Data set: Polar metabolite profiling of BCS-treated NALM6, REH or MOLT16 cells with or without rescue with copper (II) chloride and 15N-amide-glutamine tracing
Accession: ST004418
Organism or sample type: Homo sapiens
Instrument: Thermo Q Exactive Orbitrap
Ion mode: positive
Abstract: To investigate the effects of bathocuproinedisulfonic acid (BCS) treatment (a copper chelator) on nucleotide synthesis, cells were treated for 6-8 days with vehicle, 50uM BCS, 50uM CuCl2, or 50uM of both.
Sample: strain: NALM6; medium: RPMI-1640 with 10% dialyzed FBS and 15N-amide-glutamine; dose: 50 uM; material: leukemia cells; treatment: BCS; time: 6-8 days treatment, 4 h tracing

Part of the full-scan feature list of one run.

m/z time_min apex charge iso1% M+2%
130.159 0.38 2.3e6 - - -
85.076 0.48 3.2e6 1 4 -
85.076 0.97 3.8e6 - - -
124.087 1.09 6.2e6 1 7 -
171.149 1.09 2.9e6 - - -
136.087 1.09 1.3e6 1 7 -
154.098 1.09 1.3e6 1 6 -
163.098 1.09 1.1e6 1 6 -
179.093 1.09 8.7e5 - - -
85.076 1.35 2.6e6 - - -
85.076 1.58 2.8e6 - - -
124.087 1.63 4.8e6 - - -
904.587 1.70 4.3e6 1 54 20
790.555 1.70 2.2e6 1 50 35
627.531 1.70 1.5e6 1 44 11
812.542 1.70 1.1e6 1 44 -
838.552 1.70 1.1e6 1 48 -
902.572 1.70 1.0e6 1 47 -
836.537 1.70 9.8e5 1 56 -
887.559 1.70 9.3e5 1 49 19
814.556 1.70 8.5e5 1 50 19
750.535 1.73 1.5e6 - - -
902.390 1.73 9.7e5 1 57 18
391.283 1.75 1.2e7 1 27 -
149.023 1.75 5.0e6 - - -
724.523 1.75 2.5e6 1 50 -
832.582 1.75 2.4e6 - - -
856.578 1.75 1.0e6 - - -
674.282 1.75 1.0e6 1 26 -
85.076 1.78 6.1e6 - - -
384.771 1.80 1.3e6 2 59 -
716.555 1.80 1.2e6 1 43 -
740.520 1.80 8.9e5 1 48 -
794.563 1.80 8.9e5 1 46 -
760.578 1.83 4.3e7 1 46 14
786.595 1.83 1.9e7 1 49 -
782.564 1.83 1.7e7 1 51 -
810.596 1.83 1.5e7 1 50 22
808.581 1.83 1.5e7 1 50 -
732.551 1.83 1.4e7 1 41 -
758.563 1.83 1.2e7 1 46 -
734.566 1.83 8.1e6 1 39 10
788.610 1.83 7.9e6 1 47 13
784.578 1.83 7.5e6 1 44 -
768.547 1.83 6.4e6 1 55 22
766.568 1.83 5.8e6 1 50 -
768.583 1.83 4.5e6 1 47 20
794.600 1.83 4.1e6 1 56 -
806.565 1.83 3.5e6 1 44 -
746.567 1.83 3.5e6 - - -
718.571 1.83 2.8e6 1 44 -
792.585 1.83 2.8e6 1 49 -
834.598 1.83 2.7e6 1 50 -
706.534 1.83 2.4e6 1 47 14
766.532 1.83 2.2e6 1 53 -
780.548 1.83 2.1e6 1 48 -
84.509 1.83 2.1e6 - - -
836.607 1.83 2.1e6 1 46 -
752.551 1.83 2.0e6 1 50 23
744.551 1.83 1.7e6 1 46 -
772.578 1.83 1.6e6 1 47 -
744.588 1.83 1.5e6 - - -
833.586 1.83 1.5e6 - - -
338.341 1.83 1.4e6 1 27 -
756.547 1.83 1.4e6 1 46 -
730.536 1.83 1.4e6 1 50 -
830.567 1.83 1.3e6 1 52 -
774.594 1.83 1.3e6 1 59 13
796.579 1.83 1.1e6 1 49 -
720.585 1.83 1.0e6 1 44 -
84.620 1.83 9.7e5 - - -
87.399 1.83 9.0e5 - - -
718.534 1.83 8.9e5 - - -
751.538 1.83 8.6e5 - - -
394.288 1.85 2.1e6 1 14 -
377.261 1.85 1.1e6 - - -
442.036 1.90 4.5e6 1 16 8
311.184 1.90 3.5e6 1 19 -
239.128 1.90 1.7e6 1 18 -
470.068 1.90 1.1e6 1 19 -
149.060 1.92 1.4e7 1 11 -
393.285 1.92 9.8e6 - - -
703.570 1.92 9.5e6 1 43 13
376.258 1.92 4.8e6 - - -
315.122 1.92 4.4e6 1 20 -
746.603 1.92 2.5e6 1 52 -
474.009 1.92 2.2e6 1 18 12
434.311 1.92 2.1e6 1 24 -
701.554 1.92 1.9e6 1 32 -
84.509 1.92 1.8e6 - - -
747.570 1.92 1.4e6 - - -
343.152 1.92 9.8e5 1 25 -
680.517 1.92 8.6e5 - - -
332.148 1.95 3.9e6 1 19 -
163.076 1.95 3.4e6 1 9 -
85.076 1.95 2.8e6 - - -
243.182 1.95 1.1e6 2 41 -
264.078 2.04 9.3e5 - - -
524.372 2.07 1.6e6 1 30 -
176.071 2.07 1.4e6 1 10 -
496.340 2.07 9.7e5 1 34 -
335.105 2.09 2.8e6 1 17 6
160.043 2.09 2.5e6 1 6 -
228.195 2.12 3.0e6 - - -
226.180 2.17 5.0e6 1 15 -
244.190 2.17 2.9e6 1 16 -
459.067 2.22 2.5e6 1 21 8
98.071 2.24 3.7e6 - - -
137.082 2.24 3.0e6 - - -
101.071 2.24 3.0e6 - - -
140.082 2.24 2.5e6 - - -
122.071 2.24 1.8e6 - - -
136.087 2.24 1.7e6 - - -
110.071 2.24 1.5e6 - - -
154.098 2.24 1.4e6 - - -
179.093 2.24 1.3e6 - - -
163.098 2.24 1.2e6 - - -
125.082 2.24 1.0e6 - - -
125.071 2.24 1.0e6 - - -
193.109 2.24 1.0e6 - - -
149.082 2.24 9.7e5 - - -
152.082 2.24 8.5e5 - - -
166.098 2.24 8.5e5 - - -
85.076 2.26 1.5e6 - - -
453.343 2.34 1.0e6 1 26 -
192.160 2.41 2.7e6 1 8 -
239.149 2.41 2.0e6 1 9 -
238.082 2.41 1.3e6 1 14 -
137.071 2.44 8.6e5 - - -
239.066 2.46 1.5e7 1 10 -
124.087 2.46 6.9e6 - - -
195.123 2.46 4.8e6 1 10 -
114.092 2.46 1.0e6 - - -
195.077 2.46 1.0e6 - - -
167.082 2.53 6.1e6 1 8 -
149.071 2.56 9.3e5 - - -
227.175 2.56 9.0e5 1 14 -
85.076 2.61 4.0e6 - - -
151.097 2.71 1.9e6 1 5 -
124.087 2.73 1.2e7 1 7 -
521.084 2.88 1.5e6 1 29 11
212.056 2.88 1.0e6 1 11 -
155.082 2.93 2.1e6 1 7 -
123.056 2.98 2.7e6 1 7 -
417.020 2.98 1.0e6 1 18 10
85.076 3.03 5.0e6 - - -
126.103 3.03 1.6e6 - - -
153.114 3.03 9.3e5 - - -
98.071 3.06 3.2e6 - - -
103.087 3.06 1.3e6 - - -
304.299 3.06 1.2e6 1 26 -
192.087 3.11 7.1e6 1 7 1
124.087 3.13 1.2e7 1 7 -
85.076 3.38 4.1e6 - - -
185.092 3.40 6.2e6 1 9 -
170.081 3.48 2.4e6 1 10 -
878.873 3.50 2.0e6 1 39 32
113.071 3.55 8.7e6 1 6 -
112.087 3.55 3.5e6 - - -
73.076 3.55 2.8e6 - - -
97.076 3.55 2.2e6 - - -
151.098 3.55 1.5e6 - - -
154.098 3.55 1.1e6 - - -
127.087 3.55 9.5e5 - - -
95.060 3.55 8.8e5 - - -
873.917 3.60 2.3e6 1 34 35
131.034 3.60 1.3e6 - - -
466.906 3.62 2.4e6 - - -
450.932 3.67 7.6e6 1 16 13
168.066 3.67 1.2e6 1 10 -
343.112 3.77 1.6e6 1 17 -
446.980 3.82 1.5e7 - - -
257.076 3.82 4.0e6 1 12 -
477.950 3.82 4.0e6 - - -
448.975 3.82 1.7e6 1 9 -
410.939 3.82 1.5e6 - - -
335.105 3.84 1.3e6 - - -
172.061 3.84 1.1e6 - - -
124.087 3.91 4.5e6 - - -
445.977 3.96 8.1e7 - - -
180.087 3.96 1.1e7 - - -
447.972 3.96 1.0e7 - - -
284.069 3.96 9.6e5 - - -
841.943 3.96 8.7e5 1 38 35
171.077 3.99 9.7e5 1 9 -
162.076 4.15 1.0e6 1 8 -
136.062 4.18 2.3e6 1 6 19
143.082 4.20 5.6e6 - - -
117.085 4.45 2.7e6 1 4 -
124.087 4.54 5.8e6 1 6 -
140.082 4.54 1.2e6 - - -
289.054 4.57 1.1e7 1 11 2
129.105 4.59 3.3e6 - - -
89.997 4.64 9.9e5 - - -
148.061 4.74 3.6e6 - - -
255.043 4.74 2.2e6 - - -
101.071 4.74 1.9e6 - - -
112.087 4.74 1.8e6 - - -
137.082 4.74 1.5e6 - - -
222.097 4.74 1.4e6 - - -
